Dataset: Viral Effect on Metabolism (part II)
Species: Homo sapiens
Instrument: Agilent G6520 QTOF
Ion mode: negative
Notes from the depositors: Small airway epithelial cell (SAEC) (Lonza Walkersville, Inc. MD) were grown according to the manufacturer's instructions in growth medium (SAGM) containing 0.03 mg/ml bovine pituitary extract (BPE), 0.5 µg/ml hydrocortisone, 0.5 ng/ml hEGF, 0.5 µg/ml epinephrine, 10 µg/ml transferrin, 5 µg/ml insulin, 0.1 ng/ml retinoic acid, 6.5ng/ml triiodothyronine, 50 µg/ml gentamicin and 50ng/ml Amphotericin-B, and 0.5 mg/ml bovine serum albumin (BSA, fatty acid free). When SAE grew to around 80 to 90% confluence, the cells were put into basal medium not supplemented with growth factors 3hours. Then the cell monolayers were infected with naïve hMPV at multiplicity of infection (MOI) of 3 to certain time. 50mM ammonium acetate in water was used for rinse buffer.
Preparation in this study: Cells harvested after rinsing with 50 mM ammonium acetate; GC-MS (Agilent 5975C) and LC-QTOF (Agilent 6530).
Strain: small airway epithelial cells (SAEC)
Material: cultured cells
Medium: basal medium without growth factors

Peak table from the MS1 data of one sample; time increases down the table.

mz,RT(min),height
796.211,10.18,1.0e3
172.007,10.18,9.4e2
661.172,10.19,2.5e3
357.042,10.19,2.0e3
839.247,10.19,1.8e3
953.345,10.19,1.5e3
801.216,10.19,1.5e3
1168.344,10.19,1.2e3
975.327,10.19,1.0e3
536.132,10.19,9.3e2
1124.301,10.21,2.2e3
761.250,10.21,1.6e3
945.216,10.21,1.1e3
537.136,10.21,9.7e2
908.272,10.23,2.7e3
795.207,10.23,2.2e3
424.079,10.23,1.5e3
879.190,10.23,1.5e3
403.097,10.23,1.4e3
218.101,10.23,1.1e3
435.124,10.24,2.6e3
604.139,10.24,2.6e3
1041.313,10.24,2.5e3
649.196,10.24,1.7e3
731.221,10.24,1.1e3
382.069,10.24,9.7e2
602.158,10.26,1.7e3
439.051,10.26,1.1e3
687.115,10.26,1.1e3
693.266,10.28,2.8e3
211.064,10.28,1.2e3
767.144,10.28,1.1e3
470.119,10.28,1.1e3
671.178,10.28,1.0e3
626.120,10.29,2.9e3
455.166,10.29,2.6e3
683.154,10.29,1.9e3
707.119,10.29,1.7e3
715.246,10.29,1.7e3
619.112,10.29,1.3e3
219.081,10.29,1.2e3
1168.312,10.29,1.2e3
650.194,10.29,9.7e2
419.053,10.31,2.3e3
886.201,10.31,2.2e3
627.115,10.31,2.1e3
641.090,10.31,2.1e3
1167.260,10.31,2.0e3
930.257,10.31,1.6e3
258.054,10.31,1.4e3
967.186,10.31,1.2e3
1139.268,10.31,9.8e2
492.096,10.31,9.2e2
377.044,10.33,1.6e3
258.057,10.33,1.6e3
365.260,10.33,1.5e3
605.133,10.33,1.5e3
663.379,10.33,1.4e3
174.106,10.33,1.3e3
405.136,10.33,1.2e3
866.454,10.33,1.1e3
733.406,10.33,1.1e3
561.123,10.33,1.0e3
505.080,10.34,2.3e3
343.074,10.34,2.2e3
201.030,10.34,2.0e3
663.079,10.34,1.9e3
690.389,10.34,1.7e3
991.164,10.34,1.6e3
130.044,10.34,1.6e3
589.065,10.34,1.6e3
692.158,10.34,1.4e3
691.380,10.34,1.3e3
923.162,10.34,1.3e3
799.224,10.34,1.2e3
1189.240,10.34,1.0e3
929.161,10.36,1.8e3
837.475,10.36,1.7e3
253.073,10.36,1.7e3
313.080,10.36,1.6e3
674.355,10.36,1.4e3
305.071,10.36,1.4e3
1035.125,10.36,1.4e3
672.373,10.36,1.3e3
745.418,10.36,1.3e3
909.176,10.36,1.1e3
729.102,10.36,1.1e3
683.070,10.36,1.0e3
670.360,10.36,9.3e2
704.371,10.38,2.4e3
688.371,10.38,2.2e3
337.234,10.38,2.1e3
687.099,10.38,1.8e3
717.399,10.38,1.8e3
1013.147,10.38,1.7e3
731.407,10.38,1.7e3
865.468,10.38,1.7e3
776.144,10.38,1.4e3
647.335,10.38,1.3e3
689.076,10.38,1.1e3
747.053,10.38,1.1e3
732.080,10.38,1.0e3
821.206,10.38,9.7e2
754.156,10.38,9.5e2
1010.029,10.38,9.4e2
705.055,10.38,9.4e2
451.161,10.39,2.5e3
529.040,10.39,1.9e3
719.398,10.39,1.6e3
365.265,10.39,1.6e3
705.383,10.39,1.5e3
463.005,10.39,1.3e3
619.108,10.39,1.3e3
718.391,10.39,1.2e3
703.381,10.39,1.1e3
548.212,10.39,1.0e3
565.104,10.39,1.0e3
269.248,10.39,9.4e2
183.006,10.39,9.1e2
347.012,10.39,9.1e2
381.005,10.41,2.4e3
421.006,10.41,1.9e3
553.004,10.41,1.7e3
235.179,10.41,1.4e3
478.176,10.41,1.4e3
702.377,10.41,1.4e3
493.124,10.41,1.3e3
561.128,10.41,1.3e3
661.093,10.41,1.3e3
528.959,10.41,1.3e3
676.357,10.41,1.2e3
729.397,10.41,1.0e3
798.127,10.41,1.0e3
554.012,10.41,9.9e2
747.410,10.41,9.6e2
793.055,10.43,2.4e3
590.254,10.43,2.2e3
422.995,10.43,2.1e3
315.043,10.43,1.5e3
633.297,10.43,1.5e3
578.032,10.43,1.4e3
647.343,10.43,1.2e3
730.394,10.43,1.0e3
569.032,10.43,1.0e3
401.013,10.43,9.3e2
594.966,10.43,9.1e2
516.062,10.44,2.6e3
518.183,10.44,2.0e3
367.036,10.44,1.9e3
859.029,10.44,1.6e3
676.349,10.44,1.5e3
578.021,10.44,1.3e3
562.251,10.44,1.1e3
568.957,10.44,1.1e3
769.042,10.44,1.0e3
246.003,10.44,1.0e3
754.435,10.44,9.1e2
682.930,10.46,2.1e3
538.043,10.46,1.8e3
387.027,10.46,1.6e3
563.312,10.46,1.3e3
644.008,10.46,1.3e3
715.403,10.46,1.3e3
730.387,10.46,1.2e3
583.110,10.46,1.1e3
646.351,10.46,9.7e2
424.988,10.46,9.4e2
660.948,10.48,2.0e3
527.147,10.48,2.0e3
262.948,10.48,1.4e3
277.086,10.48,1.3e3
780.028,10.48,1.2e3
616.955,10.48,1.2e3
314.025,10.48,1.1e3
399.025,10.48,1.0e3
525.007,10.48,9.2e2
406.034,10.49,2.1e3
359.027,10.49,2.0e3
258.985,10.49,1.9e3
279.060,10.49,1.3e3
663.369,10.49,1.2e3
367.115,10.49,1.1e3
908.053,10.49,1.1e3
354.120,10.49,9.9e2
706.391,10.49,9.8e2
329.986,10.49,9.4e2
178.984,10.49,9.1e2
190.009,10.51,2.5e3
295.973,10.51,2.1e3
177.984,10.51,1.5e3
339.044,10.51,1.5e3
580.346,10.51,1.5e3
201.025,10.51,1.3e3
592.960,10.51,1.2e3
530.963,10.51,1.2e3
676.926,10.51,1.2e3
151.023,10.51,1.1e3
314.020,10.51,1.1e3
589.058,10.51,1.0e3
511.997,10.51,9.5e2
531.214,10.51,9.5e2
407.019,10.53,1.9e3
526.968,10.53,1.5e3
676.916,10.53,9.6e2
418.085,10.53,9.4e2
361.946,10.54,2.2e3
387.023,10.54,1.9e3
330.980,10.54,1.7e3
563.321,10.54,1.4e3
129.090,10.54,1.2e3
467.908,10.54,1.1e3
652.787,10.54,9.8e2
301.056,10.56,2.3e3
401.936,10.56,1.4e3
174.106,10.56,1.3e3
211.062,10.56,1.2e3
492.987,10.56,1.1e3
494.969,10.56,9.6e2
381.065,10.58,2.0e3
178.058,10.58,1.9e3
552.998,10.58,1.1e3
277.020,10.59,1.4e3
458.906,10.59,1.3e3
512.980,10.59,1.2e3
434.946,10.61,2.3e3
143.020,10.61,1.4e3
422.993,10.61,1.3e3
371.074,10.61,9.7e2
480.969,10.63,1.5e3
304.931,10.63,1.3e3
444.972,10.64,1.2e3
474.943,10.64,1.1e3
291.099,10.64,1.0e3
516.949,10.64,9.9e2
289.073,10.66,2.9e3
180.948,10.66,1.7e3
450.977,10.66,1.6e3
354.857,10.66,1.5e3
285.045,10.66,1.4e3
458.826,10.66,1.3e3
274.057,10.66,1.0e3
388.820,10.66,9.8e2
220.066,10.66,9.3e2
392.935,10.68,2.3e3
562.798,10.68,2.1e3
339.036,10.68,1.6e3
507.053,10.68,9.7e2
416.892,10.69,1.9e3
382.979,10.69,1.4e3
427.008,10.69,1.2e3
211.066,10.69,1.1e3
176.928,10.69,9.9e2
546.824,10.71,2.0e3
329.060,10.71,1.3e3
1062.019,10.71,1.1e3
706.992,10.71,1.1e3
544.964,10.71,1.1e3
807.989,10.71,1.0e3
734.733,10.71,9.3e2
325.186,10.71,9.1e2
286.104,10.73,1.1e3
532.928,10.73,1.0e3
939.999,10.73,9.3e2
360.992,10.74,1.6e3
317.025,10.74,1.1e3
353.018,10.74,1.1e3
286.100,10.74,9.7e2
244.982,10.74,9.7e2
333.878,10.74,9.4e2
307.111,10.74,9.3e2
408.848,10.74,9.1e2
263.011,10.76,2.8e3
280.977,10.76,2.6e3
269.043,10.76,2.1e3
174.058,10.76,1.4e3
375.867,10.76,1.0e3
345.088,10.76,9.7e2
456.834,10.78,2.7e3
249.034,10.78,2.1e3
540.819,10.78,1.7e3
444.974,10.78,1.4e3
368.895,10.78,1.4e3
556.793,10.78,1.2e3
127.001,10.78,1.1e3
353.023,10.78,1.0e3
311.169,10.78,9.9e2
375.872,10.78,9.5e2
180.952,10.79,2.1e3
146.046,10.79,1.9e3
225.080,10.79,1.3e3
302.948,10.79,1.3e3
238.957,10.79,1.3e3
946.663,10.79,9.5e2
824.724,10.81,2.8e3
434.855,10.81,2.3e3
347.885,10.81,1.5e3
135.030,10.81,1.5e3
718.758,10.81,1.4e3
930.687,10.81,1.4e3
326.907,10.81,1.0e3
532.938,10.81,9.3e2
99.006,10.83,2.5e3
522.809,10.83,1.7e3
235.180,10.83,1.6e3
328.894,10.83,1.4e3
840.699,10.83,1.4e3
347.012,10.83,1.2e3
345.008,10.84,2.6e3
194.940,10.84,1.9e3
209.069,10.84,1.8e3
628.769,10.84,1.6e3
262.944,10.84,1.4e3
205.050,10.84,1.2e3
512.831,10.84,1.2e3
367.882,10.84,9.7e2
476.179,10.86,1.3e3
380.994,10.86,1.1e3
454.876,10.86,9.6e2
286.103,10.86,9.3e2
365.260,10.88,1.5e3
165.015,10.88,1.4e3
466.956,10.88,1.3e3
394.976,10.88,1.1e3
288.891,10.88,1.1e3
492.986,10.88,9.3e2
428.845,10.88,9.3e2
244.906,10.89,2.6e3
134.973,10.89,2.3e3
162.960,10.89,2.1e3
522.805,10.89,1.4e3
315.051,10.89,1.2e3
416.889,10.91,2.1e3
277.013,10.91,1.6e3
281.247,10.91,1.2e3
261.065,10.93,1.1e3
326.910,10.93,1.1e3
218.986,10.94,1.8e3
217.082,10.94,1.5e3
235.075,10.96,1.4e3
473.277,10.96,9.4e2
450.829,10.98,1.4e3
295.906,10.98,1.0e3
286.903,10.99,1.8e3
255.027,11.01,2.6e3
98.952,11.01,2.2e3
222.929,11.01,2.0e3
360.991,11.01,1.7e3
605.997,11.01,1.4e3
430.973,11.01,1.2e3
183.009,11.01,9.4e2
392.860,11.03,1.5e3
276.942,11.03,1.1e3
136.937,11.04,1.3e3
176.929,11.04,9.2e2
94.981,11.06,1.8e3
408.844,11.06,1.4e3
380.983,11.06,1.1e3
1034.993,11.06,9.9e2
348.908,11.06,9.4e2
246.898,11.08,2.6e3
881.024,11.08,1.4e3
248.895,11.08,9.4e2
143.107,11.09,2.0e3
262.945,11.09,1.7e3
177.984,11.09,1.4e3
304.171,11.11,1.1e3
375.006,11.11,1.0e3
258.984,11.13,1.7e3
339.041,11.13,1.4e3
192.069,11.13,1.3e3
382.985,11.13,1.2e3
215.036,11.13,1.1e3
337.231,11.14,1.5e3
514.294,11.14,9.1e2
253.020,11.16,1.9e3
165.018,11.16,1.4e3
489.287,11.16,1.1e3
380.977,11.16,1.1e3
189.061,11.16,9.1e2
416.269,11.18,2.6e3
194.940,11.18,2.3e3
416.888,11.18,1.4e3
330.983,11.18,1.4e3
354.860,11.18,1.3e3
432.262,11.18,1.1e3
220.064,11.18,1.0e3
414.253,11.18,1.0e3
333.069,11.18,9.9e2
249.036,11.19,2.6e3
254.959,11.19,1.7e3
291.096,11.19,1.6e3
205.052,11.19,1.5e3
502.983,11.19,1.3e3
238.959,11.19,1.0e3
494.970,11.19,9.8e2
609.351,11.19,9.3e2
663.355,11.19,9.3e2
462.990,11.21,2.1e3
459.313,11.21,1.4e3
345.085,11.21,1.3e3
